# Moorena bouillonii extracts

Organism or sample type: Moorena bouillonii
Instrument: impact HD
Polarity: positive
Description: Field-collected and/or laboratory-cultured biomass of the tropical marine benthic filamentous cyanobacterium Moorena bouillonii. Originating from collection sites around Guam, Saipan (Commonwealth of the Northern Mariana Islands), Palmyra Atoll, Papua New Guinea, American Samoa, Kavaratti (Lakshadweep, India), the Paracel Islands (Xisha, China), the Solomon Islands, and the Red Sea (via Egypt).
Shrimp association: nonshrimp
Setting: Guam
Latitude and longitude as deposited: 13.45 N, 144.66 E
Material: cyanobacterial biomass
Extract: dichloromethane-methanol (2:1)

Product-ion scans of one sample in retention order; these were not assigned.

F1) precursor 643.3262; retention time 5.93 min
W (0-15%): 246.1441, 291.1451, 364.1726, 374.1856, 399.1477, 410.1657, 473.2855, 510.2591, 543.3624, 544.2378, 546.2357, 643.3251 | M (15-50%): 203.0973, 363.1702, 472.2824, 508.2588, 509.2546, 543.2349, 545.2330 | S (50-100%): 471.2786, 507.2567

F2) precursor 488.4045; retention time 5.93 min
W (0-15%): 165.0702, 291.1835, 404.3318, 486.5025 | M (15-50%): 403.3307 | S (50-100%): 402.3280, 488.4051

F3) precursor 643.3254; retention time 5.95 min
W (0-15%): 291.1457, 364.1742, 399.1477, 410.1645, 510.2575, 543.3632, 544.2373, 546.2359, 643.3253 | M (15-50%): 203.0979, 363.1701, 374.1866, 472.2820, 508.2593, 509.2543, 543.2339, 545.2328 | S (50-100%): 471.2788, 507.2567

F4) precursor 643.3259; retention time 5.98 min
W (0-15%): 246.1448, 291.1461, 364.1724, 374.1862, 399.1489, 410.1652, 543.3643, 544.2368, 546.2349, 643.3242 | M (15-50%): 203.0979, 363.1702, 472.2826, 508.2606, 509.2540, 543.2338, 545.2312 | S (50-100%): 471.2791, 507.2567

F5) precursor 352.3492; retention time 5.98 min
M (15-50%): 271.2702, 352.3493 | S (50-100%): 270.2662

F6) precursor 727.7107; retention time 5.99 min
W (0-15%): 414.2644, 724.6032, 725.6028 | M (15-50%): 365.3532, 413.2605 | S (50-100%): 364.3495

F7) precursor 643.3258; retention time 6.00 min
W (0-15%): 246.1458, 291.1464, 334.2990, 399.1481, 410.1650, 510.2580, 543.3632, 544.2372, 546.2342, 643.3260 | M (15-50%): 203.0980, 363.1702, 374.1866, 472.2837, 508.2605, 509.2543, 543.2341, 545.2322 | S (50-100%): 471.2790, 507.2570

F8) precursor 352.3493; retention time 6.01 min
M (15-50%): 271.2697, 352.3488 | S (50-100%): 270.2665

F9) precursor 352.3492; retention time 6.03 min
M (15-50%): 271.2694, 352.3488 | S (50-100%): 270.2665

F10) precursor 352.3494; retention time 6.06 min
M (15-50%): 271.2698, 352.3488 | S (50-100%): 270.2664

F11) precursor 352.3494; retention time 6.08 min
M (15-50%): 271.2697, 352.3492 | S (50-100%): 270.2666

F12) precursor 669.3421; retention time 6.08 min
W (0-15%): 425.1650, 436.1822, 497.2968, 536.2744, 569.2531, 571.2487, 605.3574 | M (15-50%): 203.0979, 534.2772, 535.2710 | S (50-100%): 533.2733

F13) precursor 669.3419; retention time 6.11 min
W (0-15%): 425.1644, 436.1813, 497.2956, 536.2742, 569.2504, 571.2485, 605.3578 | M (15-50%): 203.0980, 534.2764, 535.2719 | S (50-100%): 533.2733

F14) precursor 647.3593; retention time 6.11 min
W (0-15%): 81.0376, 121.0745, 123.0914, 143.0385, 177.1436, 187.1287, 199.1074, 205.1412, 215.1213, 235.1900, 242.1244, 279.0970, 645.4499 | M (15-50%): 95.0557, 109.0730, 157.0554, 159.0355, 213.1236, 223.1101, 243.1179, 277.1006 | S (50-100%): 241.1210

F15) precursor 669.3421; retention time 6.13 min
W (0-15%): 389.1859, 425.1646, 436.1812, 497.2960, 536.2737, 569.2510, 571.2474, 605.3575 | M (15-50%): 203.0982, 534.2766, 535.2719 | S (50-100%): 533.2735

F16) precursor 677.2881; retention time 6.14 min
W (0-15%): 361.1545, 433.1094, 444.1264, 470.2656, 536.2744, 544.2192, 581.1888, 677.2843 | M (15-50%): 203.0980, 397.1317, 408.1482, 469.2648, 506.2439, 507.2396, 542.2215, 543.2170, 578.2006, 580.1957 | S (50-100%): 505.2409, 541.2191, 577.1961, 579.1932

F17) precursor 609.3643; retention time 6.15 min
W (0-15%): 203.0982, 365.1849, 376.2029, 509.2712, 606.5574 | M (15-50%): 474.2967 | S (50-100%): 473.2948

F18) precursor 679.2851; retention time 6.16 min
W (0-15%): 361.1549, 399.1308, 433.1122, 470.2663, 508.2415, 544.2194, 545.2143 | M (15-50%): 203.0977, 397.1323, 408.1492, 469.2631, 506.2445, 507.2391, 542.2227, 543.2169, 578.2000, 580.1959, 581.1918 | S (50-100%): 505.2413, 541.2189, 577.1964, 579.1935

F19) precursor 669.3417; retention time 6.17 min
W (0-15%): 181.1121, 249.0650, 312.2894, 389.1871, 425.1640, 436.1825, 497.2970, 536.2756, 566.3069, 567.2962, 569.2463, 571.2455, 666.6580, 667.4450, 667.6628, 669.3370 | M (15-50%): 203.0981, 283.2524, 311.2851, 534.2752, 535.2709 | S (50-100%): 533.2740

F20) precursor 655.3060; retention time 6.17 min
W (0-15%): 93.0397, 135.0926, 149.1100, 165.0014, 181.1139, 215.0857, 232.0593, 235.1916, 250.0700, 652.3224, 652.5651, 653.3309 | M (15-50%): 159.0947, 177.1072, 195.0750, 213.0872, 231.0548, 233.0529, 285.0455, 287.0435 | S (50-100%): 249.0668, 251.0639

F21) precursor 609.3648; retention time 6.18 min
W (0-15%): 117.0425, 203.0972, 365.1860, 376.2043, 509.2731, 606.5575, 606.5909, 607.4207, 607.5709 | M (15-50%): 474.2983 | S (50-100%): 473.2962

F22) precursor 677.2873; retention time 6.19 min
W (0-15%): 361.1555, 372.1717, 433.1102, 444.1278, 470.2664, 544.2192, 580.1958, 581.1902, 677.2863 | M (15-50%): 203.0980, 397.1323, 408.1495, 469.2642, 506.2445, 507.2399, 542.2226, 543.2169, 578.1992 | S (50-100%): 505.2417, 541.2191, 577.1957, 579.1937

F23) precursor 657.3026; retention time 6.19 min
W (0-15%): 93.0406, 133.0766, 149.1095, 177.1074, 181.1143, 195.0743, 232.0581, 235.1898, 250.0695, 252.0686, 253.0598, 289.0394 | M (15-50%): 159.0950, 213.0875, 231.0544, 233.0520, 285.0451, 287.0420, 654.6557, 655.6579 | S (50-100%): 249.0663, 251.0639

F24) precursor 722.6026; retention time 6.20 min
W (0-15%): 104.0337, 105.0412, 106.0451, 117.0429, 150.0675, 226.1624, 245.0825, 247.0964, 259.0978, 456.3250, 600.5262, 601.5305, 602.5316, 660.4956, 719.5085, 719.6188, 719.6738, 720.4373, 720.5071, 720.5797, 720.6683 | S (50-100%): 722.6016

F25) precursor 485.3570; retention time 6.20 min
W (0-15%): 95.0545, 105.0409, 107.0577, 116.0456, 119.0593, 149.1102, 161.1056, 171.0240, 187.0547, 202.0384, 208.0369, 209.0737, 277.2375, 291.1826, 375.2054, 441.2939, 482.3534, 482.4484, 483.3508, 483.4643 | M (15-50%): 201.0364 | S (50-100%): 485.3562

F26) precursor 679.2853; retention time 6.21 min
W (0-15%): 361.1536, 372.1708, 399.1296, 433.1123, 508.2414, 544.2185, 545.2158 | M (15-50%): 203.0978, 397.1324, 408.1484, 469.2637, 506.2459, 507.2406, 542.2224, 543.2166, 578.1972, 580.1962, 581.1909 | S (50-100%): 505.2417, 541.2190, 577.1953, 579.1934

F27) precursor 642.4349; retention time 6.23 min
W (0-15%): 117.0426, 119.0599, 173.1123, 203.0989, 279.1284, 283.2522, 444.2686, 458.2829, 459.2852, 477.2993, 508.2634, 543.2352, 545.2310, 624.5842, 639.4536, 640.5858, 640.6304 | M (15-50%): 476.2944, 507.2589 | S (50-100%): 278.1246, 642.4330

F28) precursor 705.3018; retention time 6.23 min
M (15-50%): 117.0432, 203.0983, 223.0484, 284.9981, 299.0506, 356.0616, 357.0602, 359.0208, 423.1490, 429.0847, 459.1291, 531.2573, 568.2401, 703.4526, 703.5229, 703.6392 | S (50-100%): 355.0621, 567.2361, 569.2318, 702.6224, 702.6880, 703.6909

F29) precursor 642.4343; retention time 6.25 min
W (0-15%): 119.0590, 173.1118, 255.2167, 284.2556, 311.2857, 361.2329, 444.2702, 458.2831, 477.2964, 507.2574, 558.4477, 559.4530, 624.5843, 625.5911, 639.4446, 640.5803, 640.6347 | M (15-50%): 279.1270, 283.2503, 476.2942 | S (50-100%): 278.1242, 642.4344

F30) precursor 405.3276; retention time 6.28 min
W (0-15%): 95.0550, 97.0702, 107.0582, 123.0902, 137.0359, 147.0940, 403.3066 | S (50-100%): 405.3277

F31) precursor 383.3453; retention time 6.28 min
W (0-15%): 69.0364, 83.0543, 93.0396, 97.0358, 97.0719, 107.0581, 109.0740, 111.0533, 111.0902, 115.0494, 121.0748, 123.0923, 125.0710, 125.1065, 129.0658, 150.1133, 168.1249, 186.1376 | M (15-50%): 185.1343 | S (50-100%): 149.1096, 167.1221

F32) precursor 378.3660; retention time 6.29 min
W (0-15%): 83.0528, 95.0539, 97.0719, 100.0459, 107.0577, 109.0728, 111.0898, 121.0754, 123.0915, 128.0847, 139.0856, 151.0887, 167.1193, 168.1181, 182.1348, 268.1712, 269.1774, 296.2811, 298.2984, 308.2824, 309.2881 | S (50-100%): 378.3665

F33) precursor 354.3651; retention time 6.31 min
W (0-15%): 88.0453, 102.0624, 158.1317, 285.2856 | M (15-50%): 284.2827 | S (50-100%): 354.3648

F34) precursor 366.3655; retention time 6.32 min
M (15-50%): 285.2866, 366.3654 | S (50-100%): 284.2829

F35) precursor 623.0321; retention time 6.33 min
W (0-15%): 287.9371, 289.9310, 331.9458, 351.9514, 353.9477, 413.9709, 415.9671, 455.9827, 457.9789, 541.0053 | M (15-50%): 393.9646, 475.9899, 477.9865, 558.0160 | S (50-100%): 540.0046, 623.0317

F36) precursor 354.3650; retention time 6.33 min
W (0-15%): 88.0438, 102.0620, 158.1328, 270.2694, 285.2866 | M (15-50%): 284.2835 | S (50-100%): 354.3648

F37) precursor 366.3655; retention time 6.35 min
M (15-50%): 285.2865, 366.3653 | S (50-100%): 284.2831

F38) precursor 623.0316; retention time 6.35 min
W (0-15%): 269.9250, 289.9312, 331.9446, 351.9520, 373.9577, 413.9718, 415.9668, 455.9833, 457.9781, 478.9854, 541.0073 | M (15-50%): 393.9645, 475.9899, 477.9858, 558.0157 | S (50-100%): 540.0042, 623.0316

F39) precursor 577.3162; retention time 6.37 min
W (0-15%): 435.2495, 507.2743, 508.2762, 532.2464, 533.2499, 534.2599, 537.2772, 549.3213, 575.3018 | M (15-50%): 536.2714 | S (50-100%): 535.2687, 577.3162

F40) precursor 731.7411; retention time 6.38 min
W (0-15%): 284.2834 | M (15-50%): 367.3689 | S (50-100%): 366.3657

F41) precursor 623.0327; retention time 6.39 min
W (0-15%): 289.9313, 291.9262, 331.9447, 351.9512, 413.9713, 415.9669, 455.9825, 457.9796, 478.9834, 541.0058 | M (15-50%): 393.9640, 475.9897, 477.9852, 558.0153 | S (50-100%): 540.0042, 623.0314

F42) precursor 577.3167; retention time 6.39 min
W (0-15%): 507.2724, 508.2787, 534.2600, 537.2759, 549.3209 | M (15-50%): 536.2714 | S (50-100%): 535.2690, 577.3166

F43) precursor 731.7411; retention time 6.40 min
W (0-15%): 284.2833 | M (15-50%): 367.3688 | S (50-100%): 366.3655

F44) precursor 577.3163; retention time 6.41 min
W (0-15%): 507.2726, 534.2599, 537.2745, 549.3194 | M (15-50%): 536.2714 | S (50-100%): 535.2685, 577.3162

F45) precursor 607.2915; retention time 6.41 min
W (0-15%): 505.2441, 522.2550, 563.2997, 564.3042, 566.2475, 604.5736 | M (15-50%): 504.2446, 521.2518, 565.2437 | S (50-100%): 503.2417, 607.2914

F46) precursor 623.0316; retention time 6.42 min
W (0-15%): 289.9325, 331.9443, 351.9516, 413.9709, 415.9674, 455.9830, 457.9803, 541.0074 | M (15-50%): 393.9641, 475.9906, 477.9853, 558.0146 | S (50-100%): 540.0037, 623.0319

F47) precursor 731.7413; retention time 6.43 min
W (0-15%): 284.2832 | M (15-50%): 367.3688 | S (50-100%): 366.3655

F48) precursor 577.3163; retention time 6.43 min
W (0-15%): 447.2139, 507.2727, 534.2617, 537.2753 | M (15-50%): 536.2720 | S (50-100%): 535.2684, 577.3162

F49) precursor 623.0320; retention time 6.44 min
W (0-15%): 289.9323, 331.9448, 351.9518, 413.9713, 415.9671, 455.9833, 457.9787, 478.9830, 541.0076 | M (15-50%): 393.9640, 475.9895, 477.9850, 558.0153 | S (50-100%): 540.0037, 623.0317

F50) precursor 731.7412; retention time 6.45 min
W (0-15%): 284.2831 | M (15-50%): 367.3689 | S (50-100%): 366.3655

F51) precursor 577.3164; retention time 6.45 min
W (0-15%): 435.2486, 507.2731, 537.2747, 549.3198 | M (15-50%): 536.2717 | S (50-100%): 535.2686, 577.3161

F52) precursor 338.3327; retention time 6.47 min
W (0-15%): 69.0357, 74.0634, 81.0387, 93.0389, 95.0572, 97.0356, 97.0722, 100.0473, 111.0545, 123.0899, 139.0886, 149.1113, 153.1074, 296.3190, 303.2916 | M (15-50%): 83.0551, 109.0734, 121.0746, 135.0913, 257.2542, 338.3359 | S (50-100%): 256.2498

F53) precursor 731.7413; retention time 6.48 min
W (0-15%): 284.2829 | M (15-50%): 367.3685 | S (50-100%): 366.3653

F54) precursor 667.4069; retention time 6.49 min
W (0-15%): 401.1640, 403.1631, 412.1803, 473.2968, 512.2731, 639.3984, 664.3565, 667.4077 | M (15-50%): 203.0980, 283.2506, 311.2833, 510.2765, 511.2706 | S (50-100%): 509.2731

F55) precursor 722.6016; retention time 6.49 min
W (0-15%): 104.0340, 105.0419, 106.0447, 117.0433, 119.0593, 131.0594, 259.0993, 302.1479, 508.3246, 600.5257, 601.5278, 602.5185, 603.5265, 706.5262, 719.5024, 719.6522, 719.7136, 720.5032, 720.5569, 720.5926, 720.6711 | S (50-100%): 722.6013

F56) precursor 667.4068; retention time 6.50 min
W (0-15%): 203.0983, 248.1620, 401.1647, 403.1639, 412.1824, 473.2960, 512.2736, 578.3193, 639.4004, 664.3578, 667.4100 | M (15-50%): 283.2516, 311.2835, 510.2756, 511.2709 | S (50-100%): 509.2726

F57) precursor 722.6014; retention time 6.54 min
W (0-15%): 104.0335, 105.0415, 117.0433, 247.0965, 259.0987, 302.1482, 350.3691, 508.3233, 600.5284, 601.5287, 602.5228, 706.5255, 707.5375, 719.4904, 719.5243, 719.5681, 719.6537, 719.7234, 720.5182, 720.5863, 720.6688 | S (50-100%): 722.6013

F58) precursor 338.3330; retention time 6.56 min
W (0-15%): 69.0362, 74.0632, 88.0451, 105.0425, 107.0573, 111.0540, 114.0651, 116.0802, 149.1107, 296.3185, 336.1774 | M (15-50%): 81.0373, 83.0523, 95.0564, 97.0719, 102.0636, 109.0730, 121.0744, 257.2548 | S (50-100%): 167.9719, 256.2505, 338.3339

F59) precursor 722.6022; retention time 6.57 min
W (0-15%): 104.0336, 105.0411, 106.0453, 117.0438, 119.0600, 163.0531, 233.1167, 259.1005, 261.0918, 600.5269, 601.5313, 602.5216, 603.5291, 618.5325, 719.4960, 719.5664, 719.6721, 719.9868, 720.5066, 720.5768, 720.6783 | S (50-100%): 722.6023

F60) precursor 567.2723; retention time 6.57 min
W (0-15%): 95.0557, 97.0726, 105.0412, 119.0589, 121.0751, 123.0898, 133.0769, 135.0930, 147.0925, 308.2824, 402.2799, 564.4698, 564.5224, 564.6060, 565.4621, 565.6097 | M (15-50%): 72.0110, 106.0041, 245.2101, 263.2246, 401.2871 | S (50-100%): 400.2832
